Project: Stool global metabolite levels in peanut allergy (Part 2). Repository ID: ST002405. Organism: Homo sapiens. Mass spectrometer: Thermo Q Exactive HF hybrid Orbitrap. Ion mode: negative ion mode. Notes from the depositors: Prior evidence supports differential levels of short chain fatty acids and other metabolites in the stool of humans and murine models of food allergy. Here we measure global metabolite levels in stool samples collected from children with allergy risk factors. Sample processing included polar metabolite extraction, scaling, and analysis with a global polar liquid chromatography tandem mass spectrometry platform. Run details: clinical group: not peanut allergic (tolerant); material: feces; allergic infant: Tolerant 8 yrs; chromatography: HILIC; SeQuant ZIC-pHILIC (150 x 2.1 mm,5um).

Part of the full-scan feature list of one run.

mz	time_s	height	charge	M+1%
105.935	787	4.0e4	-	-
89.039	787	3.7e4	-	-
115.039	787	3.3e4	-	-
96.976	789	4.2e4	-	-
132.985	790	7.1e4	-	-
103.998	790	4.2e4	-	-
163.024	791	7.7e4	-	-
156.942	791	6.4e4	-	-
218.067	791	5.1e4	-	-
200.986	791	4.5e4	-	-
134.960	791	4.4e4	-	-
193.035	793	1.2e5	-	-
128.035	793	3.6e4	-	-
115.003	794	1.7e5	1	2
105.935	794	3.8e4	-	-
230.125	794	3.4e4	-	-
146.045	794	3.3e4	-	-
94.963	795	4.3e4	-	-
89.008	795	3.7e4	-	-
135.044	795	3.5e4	-	-
145.013	796	2.1e5	1	5
180.957	796	3.6e4	-	-
123.901	796	3.3e4	-	-
156.942	798	6.3e4	-	-
128.071	798	3.7e4	-	-
117.018	799	4.9e4	-	-
146.965	799	4.4e4	-	-
94.996	799	3.9e4	-	-
98.024	799	3.7e4	-	-
94.963	799	3.7e4	-	-
165.019	800	1.2e5	1	8
89.039	800	3.9e4	-	-
194.996	801	8.4e4	-	-
325.072	804	2.0e5	1	15
92.021	804	4.6e4	-	-
96.976	804	4.5e4	-	-
239.056	807	2.3e5	1	8
146.965	807	4.6e4	-	-
281.082	807	4.0e4	-	-
111.999	808	4.6e4	-	-
